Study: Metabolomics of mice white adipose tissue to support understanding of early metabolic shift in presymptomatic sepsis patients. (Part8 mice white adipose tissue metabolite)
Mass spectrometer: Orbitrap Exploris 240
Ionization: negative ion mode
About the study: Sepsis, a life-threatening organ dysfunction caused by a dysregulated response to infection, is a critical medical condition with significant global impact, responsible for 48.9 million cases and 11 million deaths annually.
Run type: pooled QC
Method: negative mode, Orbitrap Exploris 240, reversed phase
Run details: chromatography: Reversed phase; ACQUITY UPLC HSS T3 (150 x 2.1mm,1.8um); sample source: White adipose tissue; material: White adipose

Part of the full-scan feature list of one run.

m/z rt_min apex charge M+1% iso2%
263.866 12.08 3.8e4 - - -
778.712 12.08 3.4e4 - - -
179.903 12.08 3.2e4 - - -
357.922 12.08 3.2e4 - - -
488.778 12.08 3.1e4 - - -
219.951 12.09 8.7e4 - - -
594.838 12.09 3.9e4 - - -
355.850 12.09 3.5e4 - - -
748.724 12.09 3.5e4 - - -
550.800 12.09 3.2e4 - - -
544.819 12.10 3.9e4 - - -
119.033 12.10 3.6e4 - - -
123.911 12.10 3.2e4 - - -
168.836 12.10 3.1e4 - - -
223.901 12.11 1.2e5 - - -
204.897 12.11 3.4e4 - - -
251.915 12.11 3.3e4 - - -
104.929 12.13 3.7e4 - - -
293.179 12.13 3.4e4 - - -
498.785 12.14 4.3e4 - - -
330.899 12.14 3.3e4 - - -
722.793 12.15 3.8e4 - - -
344.864 12.15 3.5e4 - - -
147.939 12.15 3.5e4 - - -
102.933 12.16 8.2e4 - - -
478.777 12.16 4.8e4 - - -
285.853 12.16 3.5e4 - - -
417.849 12.16 3.5e4 - - -
390.873 12.17 4.7e4 - - -
131.944 12.17 3.7e4 - - -
305.870 12.17 3.2e4 - - -
132.923 12.18 3.1e4 - - -
266.897 12.18 3.0e4 - - -
223.901 12.19 1.2e5 - - -
294.880 12.19 4.5e4 - - -
201.867 12.19 3.6e4 - - -
174.926 12.19 3.5e4 - - -
142.929 12.19 3.3e4 - - -
302.874 12.19 3.2e4 - - -
133.907 12.20 1.7e5 - - -
511.828 12.20 6.7e4 - - -
489.826 12.20 6.2e4 - - -
262.888 12.20 4.1e4 - - -
189.940 12.20 3.2e4 - - -
556.720 12.20 3.2e4 - - -
146.884 12.20 3.1e4 - - -
522.776 12.20 3.0e4 - - -
219.951 12.21 8.9e4 - - -
187.098 12.21 3.7e4 - - -
816.710 12.21 3.6e4 - - -
468.816 12.21 3.5e4 - - -
241.914 12.21 3.4e4 - - -
538.826 12.21 3.4e4 - - -
790.696 12.21 3.2e4 - - -
260.902 12.21 3.0e4 - - -
271.874 12.22 3.3e4 - - -
130.984 12.22 3.3e4 - - -
463.890 12.23 3.4e4 - - -
228.897 12.23 3.3e4 - - -
407.879 12.25 3.5e4 - - -
223.901 12.26 1.2e5 - - -
365.884 12.26 3.5e4 - - -
114.949 12.26 3.0e4 - - -
414.851 12.27 3.7e4 - - -
175.961 12.28 4.5e4 - - -
154.974 12.29 4.2e4 - - -
404.954 12.29 3.8e4 - - -
214.880 12.29 3.6e4 - - -
669.750 12.29 3.4e4 - - -
372.901 12.30 4.2e4 - - -
398.887 12.30 3.5e4 - - -
756.740 12.30 3.3e4 - - -
248.922 12.30 3.3e4 - - -
218.952 12.30 3.3e4 - - -
556.720 12.32 4.0e4 - - -
544.818 12.32 3.4e4 - - -
305.870 12.32 3.1e4 - - -
744.784 12.32 3.1e4 - - -
251.938 12.33 3.9e4 - - -
343.893 12.33 3.4e4 - - -
214.926 12.33 3.3e4 - - -
483.792 12.33 3.2e4 - - -
496.790 12.34 3.9e4 - - -
673.742 12.34 3.5e4 - - -
617.768 12.34 3.2e4 - - -
102.934 12.36 7.7e4 - - -
200.859 12.36 7.0e4 - - -
83.931 12.36 5.2e4 - - -
142.929 12.36 3.2e4 - - -
778.711 12.36 3.1e4 - - -
124.891 12.36 3.0e4 - - -
274.960 12.37 5.1e4 - - -
309.857 12.37 4.2e4 - - -
223.901 12.38 1.2e5 - - -
219.951 12.38 9.9e4 - - -
624.708 12.38 3.4e4 - - -
417.849 12.38 3.3e4 - - -
270.971 12.39 5.9e4 - - -
250.884 12.39 4.2e4 - - -
223.951 12.39 4.0e4 - - -
186.934 12.39 3.6e4 - - -
187.098 12.39 3.5e4 - - -
209.919 12.39 3.4e4 - - -
488.808 12.39 3.1e4 - - -
224.909 12.40 4.7e4 - - -
358.841 12.40 4.7e4 - - -
266.897 12.40 3.5e4 - - -
464.164 12.41 4.9e4 - - -
141.936 12.42 3.8e4 - - -
302.874 12.42 3.8e4 - - -
355.850 12.42 3.5e4 - - -
535.807 12.42 3.4e4 - - -
102.934 12.43 8.3e4 - - -
748.722 12.43 4.3e4 - - -
320.833 12.43 3.6e4 - - -
403.849 12.43 3.3e4 - - -
530.792 12.44 4.2e4 - - -
202.929 12.44 3.4e4 - - -
212.921 12.45 5.0e4 - - -
474.193 12.45 3.6e4 - - -
582.881 12.47 4.1e4 - - -
256.921 12.47 3.2e4 - - -
463.890 12.48 3.2e4 - - -
219.950 12.49 1.0e5 - - -
178.904 12.49 3.4e4 - - -
343.893 12.49 3.3e4 - - -
594.838 12.49 3.3e4 - - -
474.781 12.50 5.0e4 - - -
673.742 12.50 3.2e4 - - -
507.875 12.51 4.1e4 - - -
539.825 12.51 3.5e4 - - -
162.934 12.51 3.2e4 - - -
403.849 12.51 3.1e4 - - -
117.000 12.51 3.1e4 - - -
241.914 12.52 5.7e4 - - -
127.942 12.52 5.5e4 - - -
174.926 12.52 3.8e4 - - -
357.922 12.52 3.8e4 - - -
176.949 12.52 3.7e4 - - -
271.874 12.52 3.5e4 - - -
324.908 12.52 3.5e4 - - -
181.908 12.52 3.3e4 - - -
392.894 12.52 3.1e4 - - -
223.901 12.53 1.0e5 - - -
231.871 12.53 5.2e4 - - -
451.808 12.53 3.9e4 - - -
342.854 12.53 3.7e4 - - -
496.790 12.53 3.3e4 - - -
747.692 12.54 4.8e4 - - -
175.961 12.54 4.0e4 - - -
141.868 12.54 3.9e4 - - -
159.887 12.54 3.7e4 - - -
669.750 12.54 3.6e4 - - -
305.870 12.54 3.2e4 - - -
346.864 12.55 3.4e4 - - -
214.880 12.55 3.3e4 - - -
477.779 12.56 4.4e4 - - -
248.922 12.56 3.9e4 - - -
189.940 12.56 3.9e4 - - -
262.858 12.56 3.7e4 - - -
722.793 12.56 3.2e4 - - -
344.864 12.56 3.0e4 - - -
318.798 12.58 3.9e4 - - -
365.884 12.58 3.0e4 - - -
219.950 12.59 9.2e4 - - -
166.994 12.59 3.9e4 - - -
308.864 12.59 3.8e4 - - -
538.801 12.59 3.6e4 - - -
203.074 12.59 3.2e4 - - -
260.902 12.59 3.1e4 - - -
355.849 12.60 3.5e4 - - -
860.677 12.61 3.1e4 - - -
105.017 12.61 3.0e4 - - -
265.148 12.63 4.3e4 - - -
204.974 12.63 4.0e4 - - -
544.818 12.63 3.8e4 - - -
541.824 12.65 3.9e4 - - -
617.768 12.65 3.4e4 - - -
223.901 12.66 1.0e5 - - -
673.743 12.66 3.7e4 - - -
214.880 12.66 3.5e4 - - -
690.750 12.66 3.4e4 - - -
147.939 12.66 3.2e4 - - -
318.891 12.66 3.2e4 - - -
464.163 12.66 3.1e4 - - -
102.934 12.67 8.7e4 - - -
294.880 12.67 4.1e4 - - -
173.876 12.67 3.4e4 - - -
218.868 12.67 3.2e4 - - -
134.988 12.68 3.5e4 - - -
550.799 12.68 3.2e4 - - -
468.816 12.70 3.5e4 - - -
333.864 12.70 3.5e4 - - -
306.908 12.70 3.1e4 - - -
124.891 12.70 3.0e4 - - -
793.691 12.71 4.4e4 - - -
146.884 12.71 4.0e4 - - -
426.103 12.71 3.1e4 - - -
102.933 12.72 6.6e4 - - -
263.866 12.72 4.6e4 - - -
223.901 12.73 1.1e5 - - -
178.904 12.73 4.0e4 - - -
123.911 12.73 4.0e4 - - -
538.802 12.73 3.8e4 - - -
319.890 12.73 3.5e4 - - -
394.818 12.73 3.1e4 - - -
519.779 12.73 3.1e4 - - -
498.785 12.74 4.9e4 - - -
244.884 12.74 3.5e4 - - -
157.863 12.74 3.2e4 - - -
306.859 12.74 3.1e4 - - -
219.950 12.76 1.1e5 - - -
241.914 12.77 3.4e4 - - -
340.203 12.77 3.1e4 - - -
624.707 12.78 3.4e4 - - -
343.893 12.78 3.3e4 - - -
246.908 12.78 3.2e4 - - -
266.896 12.78 3.2e4 - - -
641.777 12.78 3.1e4 - - -
193.997 12.78 3.1e4 - - -
669.750 12.79 4.1e4 - - -
204.897 12.79 4.0e4 - - -
228.897 12.79 3.4e4 - - -
778.711 12.80 3.1e4 - - -
154.974 12.82 3.4e4 - - -
346.863 12.82 3.4e4 - - -
324.908 12.82 3.1e4 - - -
132.923 12.83 3.4e4 - - -
481.792 12.83 3.1e4 - - -
309.857 12.84 4.3e4 - - -
594.838 12.84 3.8e4 - - -
261.881 12.84 3.6e4 - - -
162.934 12.84 3.6e4 - - -
748.724 12.84 3.4e4 - - -
159.008 12.85 3.9e4 - - -
515.823 12.85 3.9e4 - - -
357.922 12.85 3.9e4 - - -
535.807 12.85 3.5e4 - - -
102.934 12.86 6.8e4 - - -
214.880 12.86 3.8e4 - - -
147.942 12.86 3.2e4 - - -
403.849 12.87 3.9e4 - - -
325.907 12.87 3.8e4 - - -
450.843 12.88 3.2e4 - - -
284.878 12.88 3.2e4 - - -
522.777 12.88 3.0e4 - - -
124.891 12.89 3.9e4 - - -
557.813 12.89 3.5e4 - - -
251.914 12.89 3.2e4 - - -
367.877 12.89 3.1e4 - - -
119.033 12.89 3.1e4 - - -
250.884 12.90 4.4e4 - - -
538.826 12.90 3.4e4 - - -
216.870 12.90 3.2e4 - - -
219.951 12.91 1.0e5 - - -
182.902 12.91 3.8e4 - - -
530.792 12.91 3.2e4 - - -
128.871 12.91 3.1e4 - - -
304.915 12.93 4.8e4 - - -
146.884 12.93 3.6e4 - - -
426.829 12.93 3.5e4 - - -
446.832 12.93 3.5e4 - - -
260.902 12.93 3.2e4 - - -
238.858 12.94 4.0e4 - - -
519.778 12.94 3.8e4 - - -
496.790 12.94 3.6e4 - - -
690.749 12.94 3.2e4 - - -
218.868 12.95 3.3e4 - - -
209.919 12.95 3.2e4 - - -
102.934 12.96 7.3e4 - - -
176.949 12.96 3.3e4 - - -
236.920 12.96 3.1e4 - - -
407.879 12.97 4.0e4 - - -
159.887 12.97 3.9e4 - - -
266.896 12.97 3.4e4 - - -
219.950 12.98 7.7e4 - - -
256.867 12.98 4.3e4 - - -
553.875 12.98 3.3e4 - - -
465.167 12.99 3.6e4 - - -
394.818 12.99 3.1e4 - - -
756.741 13.00 3.3e4 - - -
191.843 13.00 3.2e4 - - -
610.810 13.01 5.4e4 - - -
198.932 13.01 4.4e4 - - -
487.170 13.01 3.5e4 - - -
365.884 13.01 3.5e4 - - -
454.135 13.02 1.9e5 1 19 55
464.164 13.02 1.6e5 - - -
474.192 13.02 6.9e4 - - -
477.141 13.02 5.5e4 - - -
466.161 13.02 5.0e4 - - -
536.166 13.02 4.9e4 - - -
624.754 13.02 4.4e4 - - -
191.946 13.02 3.6e4 - - -
171.947 13.02 3.2e4 - - -
212.921 13.03 5.0e4 - - -
766.054 13.03 4.9e4 - - -
793.690 13.03 4.0e4 - - -
503.155 13.03 3.9e4 - - -
130.984 13.03 3.4e4 - - -
173.876 13.03 3.1e4 - - -
557.870 13.03 3.1e4 - - -
294.880 13.05 3.7e4 - - -
451.808 13.05 3.1e4 - - -
83.931 13.06 3.8e4 - - -
260.902 13.06 3.5e4 - - -
102.934 13.07 7.9e4 - - -
136.872 13.07 3.4e4 - - -
518.831 13.08 4.7e4 - - -
214.926 13.08 3.6e4 - - -
592.765 13.08 3.5e4 - - -
355.849 13.08 3.3e4 - - -
450.842 13.08 3.2e4 - - -
123.911 13.09 3.5e4 - - -
357.922 13.09 3.3e4 - - -
403.849 13.09 3.1e4 - - -
406.862 13.10 4.5e4 - - -
426.829 13.10 3.9e4 - - -
305.870 13.10 3.6e4 - - -
124.891 13.10 3.2e4 - - -
343.893 13.11 3.8e4 - - -
209.919 13.11 3.6e4 - - -
238.858 13.11 3.5e4 - - -
624.707 13.12 3.7e4 - - -
544.818 13.12 3.2e4 - - -
372.901 13.13 4.8e4 - - -
744.784 13.13 4.3e4 - - -
556.720 13.13 3.5e4 - - -
417.848 13.13 3.2e4 - - -
384.874 13.14 4.7e4 - - -
582.881 13.14 3.6e4 - - -
517.779 13.16 4.1e4 - - -
271.874 13.16 3.9e4 - - -
119.033 13.17 3.3e4 - - -
348.839 13.17 3.1e4 - - -
306.908 13.18 4.0e4 - - -
260.902 13.18 3.6e4 - - -
189.940 13.18 3.1e4 - - -
241.914 13.19 6.2e4 - - -
147.947 13.19 4.4e4 - - -
174.926 13.19 4.4e4 - - -
285.853 13.19 3.8e4 - - -
182.902 13.20 4.1e4 - - -
248.922 13.20 3.5e4 - - -
141.936 13.20 3.4e4 - - -
346.863 13.20 3.1e4 - - -
319.890 13.20 3.1e4 - - -
308.864 13.21 4.0e4 - - -
530.791 13.21 3.2e4 - - -
162.934 13.21 3.2e4 - - -
318.891 13.22 3.3e4 - - -
340.203 13.22 3.2e4 - - -
102.934 13.23 7.0e4 - - -
276.896 13.23 3.8e4 - - -
515.823 13.23 3.7e4 - - -
535.807 13.23 3.4e4 - - -
624.707 13.23 3.1e4 - - -
541.824 13.24 3.9e4 - - -
342.854 13.25 4.1e4 - - -
168.836 13.25 3.5e4 - - -
202.929 13.25 3.1e4 - - -
404.954 13.25 3.0e4 - - -
262.888 13.27 3.8e4 - - -
132.923 13.27 3.7e4 - - -
608.735 13.27 3.5e4 - - -
157.863 13.27 3.4e4 - - -
557.871 13.27 3.1e4 - - -
233.890 13.28 5.1e4 - - -
611.717 13.28 4.2e4 - - -
114.949 13.29 3.3e4 - - -
146.884 13.30 4.0e4 - - -
398.887 13.30 3.5e4 - - -
147.942 13.30 3.2e4 - - -
464.164 13.30 3.0e4 - - -
219.950 13.31 1.1e5 - - -
325.907 13.31 3.9e4 - - -
147.939 13.31 3.7e4 - - -
344.864 13.31 3.5e4 - - -
314.848 13.31 3.1e4 - - -
426.829 13.32 4.0e4 - - -
468.816 13.32 3.6e4 - - -
218.868 13.32 3.5e4 - - -
304.915 13.33 4.9e4 - - -
224.909 13.33 4.8e4 - - -
327.906 13.33 3.7e4 - - -
417.849 13.34 3.5e4 - - -
463.890 13.34 3.5e4 - - -
102.934 13.35 8.7e4 - - -
338.874 13.35 5.2e4 - - -
83.931 13.35 4.5e4 - - -
285.853 13.35 3.6e4 - - -
357.922 13.35 3.3e4 - - -
451.808 13.35 3.2e4 - - -
355.849 13.36 3.4e4 - - -
162.933 13.36 3.2e4 - - -
340.203 13.36 3.1e4 - - -
384.874 13.38 4.4e4 - - -
669.750 13.38 3.6e4 - - -
189.940 13.38 3.4e4 - - -
261.889 13.38 3.3e4 - - -
